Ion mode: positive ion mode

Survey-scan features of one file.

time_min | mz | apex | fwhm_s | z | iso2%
0.08 | 130.966 | 6.8e1 | 24 | - | -
0.08 | 145.932 | 4.1e1 | 8 | - | -
0.11 | 186.956 | 4.8e1 | 22 | - | -
0.21 | 117.934 | 3.7e1 | 14 | - | -
0.32 | 145.929 | 3.2e1 | 17 | - | -
0.48 | 130.006 | 3.6e1 | 20 | - | -
0.48 | 117.934 | 3.5e1 | 6 | - | -
0.51 | 158.959 | 9.3e1 | 4 | - | -
0.58 | 130.966 | 5.6e1 | 10 | - | -
0.63 | 117.933 | 3.5e1 | 10 | - | -
0.64 | 130.968 | 4.9e1 | 6 | - | -
0.69 | 129.139 | 5.7e1 | 3 | - | -
0.71 | 638.879 | 1.2e2 | 2 | - | -
0.71 | 222.906 | 9.6e1 | 4 | - | -
0.71 | 384.918 | 9.6e1 | 3 | - | -
0.71 | 639.871 | 9.4e1 | 3 | - | -
0.71 | 656.854 | 7.6e1 | 4 | - | -
0.71 | 151.949 | 7.3e1 | 5 | - | -
0.71 | 411.919 | 5.8e1 | 4 | - | -
0.71 | 216.946 | 5.2e1 | 3 | - | -
0.71 | 129.022 | 5.0e1 | 3 | - | -
0.71 | 672.830 | 4.5e1 | 3 | - | -
0.71 | 525.907 | 4.5e1 | 3 | - | -
0.71 | 671.830 | 4.1e1 | 3 | - | -
0.71 | 269.944 | 4.1e1 | 3 | - | -
0.71 | 415.873 | 4.0e1 | 4 | - | -
0.71 | 458.843 | 3.1e1 | 4 | - | -
0.72 | 225.986 | 1.5e2 | 3 | 1 | -
0.72 | 312.913 | 1.4e2 | 3 | 1 | -
0.72 | 151.034 | 1.4e2 | 5 | - | -
0.72 | 640.875 | 1.4e2 | 3 | 1 | -
0.72 | 263.931 | 1.2e2 | 4 | 1 | 64
0.72 | 426.892 | 1.2e2 | 3 | - | -
0.72 | 149.953 | 9.9e1 | 4 | - | -
0.72 | 202.970 | 9.6e1 | 4 | - | -
0.72 | 442.873 | 9.5e1 | 4 | - | -
0.72 | 184.961 | 9.3e1 | 3 | - | -
0.72 | 201.973 | 9.2e1 | 3 | - | -
0.72 | 398.902 | 8.5e1 | 3 | - | -
0.72 | 655.857 | 7.8e1 | 3 | - | -
0.72 | 428.897 | 7.7e1 | 4 | - | -
0.72 | 183.961 | 7.7e1 | 4 | - | -
0.72 | 267.929 | 6.8e1 | 4 | - | -
0.72 | 670.834 | 5.8e1 | 3 | - | -
0.72 | 110.266 | 5.7e1 | 3 | - | -
0.72 | 132.998 | 5.2e1 | 4 | 1 | 14
0.72 | 152.037 | 3.8e1 | 4 | - | -
0.72 | 110.311 | 3.5e1 | 3 | - | -
0.72 | 107.960 | 3.3e1 | 4 | - | -
0.73 | 214.913 | 1.2e2 | 4 | - | -
0.73 | 268.946 | 1.1e2 | 3 | - | -
0.73 | 100.025 | 7.3e1 | 5 | - | -
0.73 | 224.907 | 6.8e1 | 3 | - | -
0.73 | 556.844 | 6.4e1 | 3 | - | -
0.73 | 123.041 | 6.2e1 | 4 | - | -
0.73 | 238.883 | 5.8e1 | 3 | - | -
0.73 | 314.919 | 5.3e1 | 3 | - | -
0.73 | 105.003 | 5.0e1 | 4 | - | -
0.73 | 130.016 | 4.0e1 | 4 | - | -
0.73 | 682.817 | 3.1e1 | 3 | - | -
0.74 | 105.963 | 4.0e1 | 4 | - | -
0.78 | 1305.367 | 7.9e1 | 4 | - | -
0.79 | 1093.456 | 1.1e2 | 3 | - | -
0.79 | 1176.410 | 1.4e2 | 2 | - | -
0.79 | 798.601 | 1.3e2 | 3 | - | -
0.79 | 1301.368 | 9.4e1 | 3 | 1 | -
0.79 | 1468.284 | 7.7e1 | 2 | - | -
0.82 | 196.047 | 1.4e2 | 2 | - | -
0.84 | 184.073 | 1.2e2 | 4 | - | -
0.84 | 133.061 | 8.6e1 | 3 | - | -
0.85 | 104.357 | 9.5e1 | 2 | - | -
0.85 | 131.053 | 8.4e1 | 3 | - | -
0.85 | 105.111 | 1.2e2 | 4 | - | -
0.85 | 605.017 | 5.2e1 | 4 | - | -
0.85 | 298.989 | 3.5e1 | 4 | - | -
0.86 | 102.053 | 9.2e1 | 4 | - | -
0.86 | 120.065 | 3.4e1 | 4 | - | -
0.87 | 247.058 | 3.7e1 | 6 | - | -
0.88 | 214.059 | 1.1e2 | 3 | - | -
0.88 | 556.064 | 3.1e1 | 4 | - | -
0.89 | 405.005 | 4.3e1 | 6 | - | -
0.90 | 591.037 | 6.8e1 | 2 | - | -
0.92 | 1138.192 | 1.3e2 | 3 | 1 | -
0.92 | 489.189 | 9.5e1 | 3 | - | -
0.93 | 660.147 | 1.1e2 | 2 | - | -
0.93 | 713.091 | 1.1e2 | 2 | - | -
0.93 | 758.112 | 9.3e1 | 3 | - | -
0.93 | 448.161 | 8.8e1 | 4 | - | -
0.93 | 783.206 | 8.6e1 | 2 | - | -
0.93 | 303.029 | 8.5e1 | 5 | - | -
0.93 | 343.120 | 8.0e1 | 2 | - | -
0.93 | 138.042 | 6.9e1 | 2 | - | -
0.93 | 163.058 | 6.6e1 | 3 | - | -
0.93 | 157.012 | 6.0e1 | 10 | - | -
0.93 | 905.170 | 3.6e1 | 4 | - | -
0.93 | 109.028 | 3.4e1 | 4 | - | -
0.93 | 106.047 | 3.3e1 | 6 | - | -
0.94 | 767.111 | 1.3e2 | 2 | - | -
0.94 | 124.039 | 1.2e2 | 2 | - | -
0.94 | 184.025 | 1.1e2 | 2 | - | -
0.94 | 441.086 | 9.8e1 | 3 | - | -
0.94 | 320.036 | 9.1e1 | 3 | - | -
0.94 | 776.084 | 9.0e1 | 4 | - | -
0.94 | 261.034 | 8.4e1 | 3 | - | -
0.94 | 279.045 | 8.0e1 | 2 | - | -
0.94 | 759.101 | 6.3e1 | 2 | - | -
0.94 | 755.093 | 5.0e1 | 2 | - | -
0.94 | 289.089 | 4.0e1 | 4 | - | -
0.94 | 967.168 | 3.8e1 | 4 | - | -
0.94 | 141.020 | 3.7e1 | 2 | - | -
0.95 | 384.039 | 1.3e2 | 2 | - | -
0.95 | 482.101 | 1.1e2 | 3 | - | -
0.95 | 127.037 | 1.1e2 | 8 | - | -
0.95 | 463.988 | 9.4e1 | 4 | - | -
0.95 | 337.072 | 6.6e1 | 3 | - | -
0.95 | 189.037 | 6.3e1 | 13 | - | -
0.95 | 365.102 | 4.7e1 | 6 | - | -
0.95 | 143.030 | 4.6e1 | 11 | - | -
0.95 | 577.070 | 4.5e1 | 2 | - | -
0.95 | 475.175 | 4.4e1 | 2 | - | -
0.95 | 848.960 | 4.1e1 | 3 | - | -
0.95 | 134.045 | 3.5e1 | 7 | - | -
0.95 | 106.051 | 3.3e1 | 7 | - | -
0.96 | 455.959 | 9.4e1 | 6 | - | -
0.96 | 133.058 | 7.1e1 | 6 | - | -
0.96 | 842.068 | 6.4e1 | 4 | - | -
0.96 | 501.940 | 5.5e1 | 3 | - | -
0.96 | 563.053 | 5.1e1 | 5 | - | -
0.96 | 868.952 | 4.5e1 | 4 | - | -
0.96 | 1211.075 | 3.4e1 | 5 | - | -
0.96 | 914.963 | 3.1e1 | 2 | - | -
0.98 | 277.027 | 1.1e2 | 7 | - | -
0.98 | 219.027 | 3.6e1 | 4 | - | -
0.98 | 405.012 | 3.1e1 | 8 | - | -
0.99 | 460.196 | 6.2e1 | 3 | - | -
1.00 | 118.085 | 1.1e2 | 5 | - | -
1.01 | 230.990 | 6.0e1 | 5 | - | -
1.03 | 148.062 | 5.4e1 | 4 | - | -
1.03 | 127.039 | 3.1e1 | 6 | - | -
1.06 | 430.956 | 7.0e1 | 8 | - | -
1.07 | 431.964 | 9.4e1 | 8 | - | -
1.07 | 638.006 | 4.8e1 | 9 | - | -
1.10 | 230.987 | 5.4e1 | 5 | - | -
1.12 | 131.033 | 3.2e1 | 12 | - | -
1.12 | 543.128 | 3.1e1 | 4 | - | -
1.14 | 175.118 | 5.8e1 | 3 | - | -
1.15 | 543.118 | 3.4e1 | 3 | - | -
1.16 | 277.024 | 7.8e1 | 6 | - | -
1.17 | 277.028 | 7.5e1 | 7 | - | -
1.17 | 157.015 | 3.6e1 | 6 | - | -
1.17 | 307.075 | 3.2e1 | 3 | - | -
1.18 | 346.045 | 3.5e1 | 6 | - | -
1.19 | 233.055 | 3.5e1 | 10 | - | -
1.23 | 141.016 | 3.9e1 | 3 | - | -
1.23 | 124.038 | 9.6e1 | 4 | 1 | -
1.23 | 256.080 | 9.4e1 | 3 | - | -
1.23 | 260.965 | 3.2e1 | 4 | - | -
1.23 | 129.016 | 3.1e1 | 20 | - | -
1.29 | 396.989 | 1.5e2 | 3 | - | -
1.29 | 118.031 | 1.4e2 | 3 | - | -
1.29 | 767.107 | 1.3e2 | 2 | - | -
1.29 | 899.983 | 1.2e2 | 3 | - | -
1.29 | 461.993 | 9.3e1 | 3 | - | -
1.29 | 938.943 | 6.8e1 | 2 | - | -
1.29 | 384.032 | 6.7e1 | 4 | - | -
1.29 | 940.936 | 4.1e1 | 2 | - | -
1.29 | 447.995 | 3.1e1 | 3 | - | -
1.29 | 731.115 | 1.1e2 | 3 | - | -
1.29 | 184.026 | 5.6e1 | 3 | - | -
1.29 | 383.043 | 4.3e1 | 4 | - | -
1.29 | 368.035 | 4.2e1 | 3 | - | -
1.30 | 348.060 | 5.7e1 | 4 | - | -
1.30 | 716.024 | 4.0e1 | 4 | - | -
1.31 | 302.131 | 1.1e2 | 2 | - | -
1.31 | 115.038 | 5.5e1 | 5 | - | -
1.34 | 124.038 | 1.1e2 | 4 | - | -
1.34 | 263.013 | 6.3e1 | 8 | - | -
1.34 | 130.967 | 4.0e1 | 13 | - | -
1.35 | 307.077 | 3.9e1 | 3 | - | -
1.38 | 169.035 | 3.4e1 | 5 | - | -
1.39 | 482.111 | 3.4e1 | 5 | - | -
1.41 | 130.050 | 3.8e1 | 14 | - | -
1.43 | 362.003 | 4.7e1 | 8 | - | -
1.43 | 130.964 | 3.2e1 | 4 | - | -
1.44 | 133.031 | 1.1e2 | 6 | 1 | -
1.45 | 150.057 | 1.2e2 | 6 | - | -
1.45 | 290.081 | 3.7e1 | 5 | - | -
1.45 | 104.052 | 3.7e1 | 5 | - | -
1.45 | 148.042 | 3.2e1 | 3 | - | -
1.45 | 311.094 | 5.2e1 | 4 | - | -
1.46 | 615.173 | 9.1e1 | 6 | - | -
1.46 | 360.999 | 4.8e1 | 8 | - | -
1.46 | 346.042 | 4.3e1 | 7 | - | -
1.47 | 668.086 | 3.3e1 | 7 | - | -
1.48 | 668.076 | 3.4e1 | 5 | - | -
1.49 | 340.077 | 9.5e1 | 9 | - | -
1.49 | 308.516 | 6.7e1 | 5 | - | -
1.49 | 308.594 | 3.4e1 | 4 | - | -
1.50 | 233.056 | 1.5e2 | 7 | - | -
1.50 | 141.958 | 1.3e2 | 88 | - | -
1.50 | 162.021 | 1.0e2 | 8 | 1 | -
1.50 | 130.966 | 4.3e1 | 13 | - | -
1.51 | 307.073 | 3.6e1 | 6 | - | -
1.52 | 664.111 | 1.0e2 | 8 | - | -
1.53 | 158.002 | 3.9e1 | 11 | - | -
1.54 | 428.027 | 4.5e1 | 5 | - | -
1.54 | 123.054 | 3.6e1 | 7 | - | -
1.55 | 524.053 | 4.7e1 | 6 | - | -
1.55 | 542.061 | 4.4e1 | 5 | - | -
1.60 | 128.950 | 3.7e1 | 26 | - | -
1.67 | 261.057 | 3.5e1 | 3 | - | -
1.67 | 285.937 | 7.0e1 | 6 | - | -
1.67 | 189.037 | 3.9e1 | 8 | - | -
1.67 | 117.017 | 3.9e1 | 6 | - | -
1.68 | 215.935 | 4.2e1 | 5 | - | -
1.68 | 303.953 | 3.9e1 | 5 | - | -
1.68 | 189.034 | 3.1e1 | 4 | - | -
1.70 | 298.007 | 8.7e1 | 7 | - | -
1.70 | 228.004 | 6.6e1 | 9 | - | -
1.70 | 213.961 | 3.8e1 | 7 | - | -
1.71 | 228.966 | 1.3e2 | 8 | 1 | -
1.71 | 256.966 | 8.3e1 | 7 | - | -
1.71 | 203.055 | 3.2e1 | 5 | - | -
1.72 | 298.012 | 7.1e1 | 6 | - | -
1.72 | 215.939 | 3.9e1 | 7 | - | -
1.73 | 256.123 | 3.1e1 | 7 | - | -
1.77 | 502.111 | 4.8e1 | 3 | - | -
1.79 | 286.088 | 4.0e1 | 3 | - | -
1.80 | 186.954 | 3.7e1 | 12 | - | -
1.81 | 124.038 | 6.9e1 | 3 | - | -
1.85 | 408.100 | 3.5e1 | 8 | - | -
1.88 | 538.124 | 1.0e2 | 4 | - | -
1.88 | 482.103 | 4.8e1 | 4 | - | -
1.89 | 130.049 | 1.1e2 | 5 | - | -
1.89 | 666.065 | 6.9e1 | 3 | 1 | 34
1.89 | 243.043 | 3.6e1 | 5 | - | -
1.89 | 165.053 | 1.3e2 | 3 | - | -
1.89 | 298.562 | 8.8e1 | 4 | 2 | -
1.89 | 275.562 | 6.6e1 | 3 | - | -
1.89 | 409.079 | 5.5e1 | 3 | - | -
1.89 | 308.576 | 3.5e1 | 4 | - | -
1.90 | 136.075 | 7.1e1 | 3 | - | -
1.90 | 328.118 | 3.6e1 | 5 | 1 | -
1.91 | 130.966 | 5.6e1 | 18 | - | -
1.91 | 113.022 | 3.4e1 | 4 | - | -
1.92 | 166.069 | 5.5e1 | 6 | - | -
1.92 | 239.066 | 3.3e1 | 3 | - | -
1.94 | 186.957 | 4.3e1 | 5 | - | -
1.94 | 241.155 | 3.4e1 | 4 | - | -
1.97 | 286.087 | 5.5e1 | 4 | - | -
1.99 | 176.037 | 3.3e1 | 3 | - | -
2.00 | 187.051 | 7.0e1 | 3 | - | -
2.01 | 138.091 | 5.5e1 | 3 | - | -
2.02 | 412.156 | 5.8e1 | 2 | - | -
2.04 | 149.044 | 1.0e2 | 3 | - | -
2.05 | 148.052 | 1.5e2 | 4 | - | -
2.05 | 152.054 | 4.5e1 | 3 | - | -
2.05 | 118.069 | 3.1e1 | 3 | - | -
2.06 | 392.102 | 3.3e1 | 4 | - | -
2.10 | 130.009 | 3.6e1 | 16 | - | -
2.11 | 186.958 | 4.1e1 | 4 | - | -
2.17 | 342.136 | 8.8e1 | 3 | - | -
2.19 | 180.087 | 1.2e2 | 4 | - | -
2.19 | 286.089 | 7.1e1 | 2 | - | -
2.25 | 303.079 | 5.7e1 | 5 | - | -
2.27 | 186.954 | 5.1e1 | 19 | - | -
2.33 | 186.957 | 3.7e1 | 5 | - | -
2.35 | 102.012 | 3.8e1 | 23 | - | -
2.37 | 146.058 | 9.7e1 | 3 | - | -
2.38 | 158.001 | 9.7e1 | 36 | - | -
2.41 | 191.032 | 5.8e1 | 2 | - | -
2.41 | 208.057 | 4.2e1 | 2 | - | -
2.42 | 508.141 | 3.4e1 | 4 | - | -
2.44 | 343.041 | 6.3e1 | 3 | - | -
2.45 | 125.023 | 9.1e1 | 3 | - | -
2.45 | 322.105 | 8.6e1 | 3 | - | -
2.45 | 357.991 | 7.7e1 | 3 | - | -
2.45 | 143.035 | 4.7e1 | 6 | - | -
2.46 | 138.052 | 8.5e1 | 4 | - | -
2.46 | 329.046 | 7.5e1 | 3 | - | -
2.46 | 358.999 | 6.6e1 | 3 | - | -
2.47 | 308.133 | 3.9e1 | 2 | - | -
2.49 | 128.952 | 5.9e1 | 12 | - | -
2.53 | 127.038 | 9.5e1 | 3 | - | -
2.54 | 330.082 | 4.6e1 | 3 | - | -
2.54 | 465.955 | 3.3e1 | 4 | - | -
2.55 | 522.105 | 1.0e2 | 3 | - | -
2.55 | 463.958 | 1.0e2 | 3 | - | -
2.55 | 460.952 | 9.1e1 | 3 | - | -
2.55 | 462.952 | 7.3e1 | 3 | - | -
2.55 | 385.099 | 5.1e1 | 3 | - | -
2.55 | 382.997 | 4.5e1 | 3 | - | -
2.55 | 433.992 | 3.9e1 | 5 | - | -
2.55 | 223.051 | 3.7e1 | 5 | - | -
2.55 | 445.988 | 3.5e1 | 3 | - | -
2.55 | 182.030 | 3.1e1 | 4 | - | -
2.57 | 167.088 | 8.3e1 | 3 | - | -
2.57 | 485.202 | 6.7e1 | 3 | - | -
2.57 | 454.163 | 4.2e1 | 3 | - | -
2.58 | 236.129 | 6.5e1 | 3 | - | -
2.60 | 344.087 | 5.0e1 | 4 | - | -
2.61 | 102.011 | 3.6e1 | 6 | - | -
2.63 | 365.184 | 3.5e1 | 5 | - | -
2.65 | 158.080 | 9.1e1 | 5 | 1 | -
2.65 | 371.001 | 8.0e1 | 3 | - | -
2.65 | 358.086 | 5.6e1 | 3 | - | -
2.65 | 155.031 | 5.3e1 | 4 | - | -
2.66 | 369.994 | 1.3e2 | 2 | - | -
2.66 | 137.023 | 3.6e1 | 3 | - | -
2.67 | 162.053 | 6.4e1 | 3 | - | -
2.71 | 102.013 | 3.5e1 | 24 | - | -
2.71 | 130.008 | 4.4e1 | 16 | - | -
2.71 | 279.098 | 3.3e1 | 4 | - | -
2.75 | 282.974 | 9.4e1 | 5 | - | -
2.75 | 479.043 | 5.9e1 | 3 | - | -
2.75 | 228.049 | 5.9e1 | 3 | - | -
2.75 | 237.972 | 3.3e1 | 4 | - | -
2.75 | 770.171 | 3.3e1 | 3 | - | -
2.76 | 464.010 | 4.4e1 | 3 | - | -
2.76 | 298.010 | 3.2e1 | 3 | - | -
2.82 | 174.968 | 3.9e1 | 3 | - | -
2.83 | 400.141 | 1.3e2 | 2 | - | -
2.83 | 238.089 | 1.2e2 | 3 | - | -
2.83 | 188.109 | 9.5e1 | 3 | - | -
2.85 | 128.950 | 6.7e1 | 81 | - | -
2.90 | 192.140 | 1.4e2 | 2 | - | -
2.96 | 102.014 | 3.5e1 | 5 | - | -
2.99 | 284.987 | 8.0e1 | 4 | - | -
2.99 | 244.973 | 6.3e1 | 2 | - | -
2.99 | 285.992 | 5.9e1 | 3 | - | -
2.99 | 284.993 | 8.3e1 | 4 | - | -
3.02 | 113.963 | 1.3e2 | 95 | 1 | -
3.04 | 130.063 | 4.9e1 | 3 | - | -
3.08 | 298.090 | 5.2e1 | 4 | - | -
3.11 | 141.958 | 8.3e1 | 24 | - | -
3.14 | 102.014 | 4.0e1 | 18 | - | -
3.15 | 158.001 | 1.0e2 | 46 | - | -
3.15 | 250.145 | 6.4e1 | 3 | - | -
3.18 | 130.966 | 7.8e1 | 78 | - | -
3.20 | 128.950 | 7.0e1 | 15 | - | -
3.26 | 186.954 | 6.0e1 | 4 | - | -
3.27 | 130.007 | 4.7e1 | 37 | - | -
3.27 | 396.044 | 3.9e1 | 3 | - | -
3.28 | 131.048 | 8.0e1 | 3 | - | -
3.30 | 186.957 | 5.6e1 | 5 | - | -
3.31 | 111.019 | 4.3e1 | 47 | - | -
3.35 | 368.094 | 7.2e1 | 3 | - | -
3.35 | 185.120 | 6.9e1 | 3 | - | -
3.35 | 909.264 | 4.3e1 | 2 | - | -
3.35 | 573.155 | 4.3e1 | 2 | - | -
3.35 | 998.102 | 4.0e1 | 3 | - | -
3.35 | 1040.144 | 3.2e1 | 3 | - | -
3.36 | 737.208 | 1.4e2 | 3 | - | -
3.36 | 184.113 | 1.4e2 | 2 | - | -
3.36 | 209.058 | 1.4e2 | 4 | - | -
3.36 | 871.084 | 1.1e2 | 3 | 1 | -
3.36 | 1265.225 | 1.0e2 | 2 | 1 | -
3.36 | 950.033 | 7.9e1 | 3 | 1 | -
3.36 | 368.100 | 7.4e1 | 4 | - | -
3.36 | 401.093 | 7.0e1 | 3 | - | -
3.36 | 943.168 | 6.1e1 | 2 | - | -
3.36 | 352.081 | 5.5e1 | 4 | - | -
3.36 | 189.046 | 5.1e1 | 4 | - | -
3.36 | 916.132 | 4.9e1 | 4 | - | -
3.36 | 351.097 | 4.8e1 | 3 | - | -
3.36 | 834.183 | 4.6e1 | 3 | - | -
3.36 | 898.127 | 4.4e1 | 3 | - | -
3.36 | 735.196 | 4.3e1 | 3 | - | -
3.36 | 450.069 | 3.5e1 | 3 | - | -
3.37 | 239.048 | 7.8e1 | 3 | - | -
3.37 | 367.091 | 6.1e1 | 4 | - | -
3.37 | 870.078 | 3.3e1 | 3 | - | -
3.37 | 504.982 | 8.1e1 | 4 | - | -
3.37 | 393.065 | 8.1e1 | 6 | 1 | -
3.37 | 503.979 | 6.5e1 | 5 | - | -
3.37 | 259.121 | 5.8e1 | 5 | - | -
3.37 | 391.085 | 3.9e1 | 4 | - | -
3.37 | 506.983 | 3.3e1 | 4 | - | -
3.42 | 139.037 | 4.2e1 | 2 | - | -
3.43 | 225.075 | 7.6e1 | 2 | - | -
3.43 | 440.037 | 6.7e1 | 3 | - | -
3.43 | 341.136 | 3.9e1 | 3 | - | -
3.45 | 130.065 | 6.1e1 | 3 | - | -
3.49 | 310.145 | 3.5e1 | 4 | - | -
3.53 | 369.113 | 1.0e2 | 7 | 1 | -
3.55 | 757.212 | 9.7e1 | 3 | 1 | -
3.59 | 154.988 | 3.1e1 | 4 | - | -
3.66 | 186.956 | 6.0e1 | 37 | - | -
3.70 | 125.022 | 8.8e1 | 3 | - | -
3.74 | 744.226 | 3.7e1 | 3 | - | -
3.75 | 440.145 | 1.3e2 | 2 | - | -
3.75 | 422.133 | 1.1e2 | 3 | 1 | -
3.77 | 111.018 | 4.7e1 | 6 | - | -
3.81 | 113.963 | 1.4e2 | 91 | - | -
3.82 | 398.181 | 8.6e1 | 2 | - | -
3.82 | 423.117 | 3.6e1 | 3 | - | -
3.83 | 409.107 | 1.5e2 | 4 | - | -
3.83 | 826.158 | 1.3e2 | 3 | - | -
3.83 | 792.250 | 5.6e1 | 3 | - | -
3.83 | 482.051 | 4.1e1 | 4 | - | -
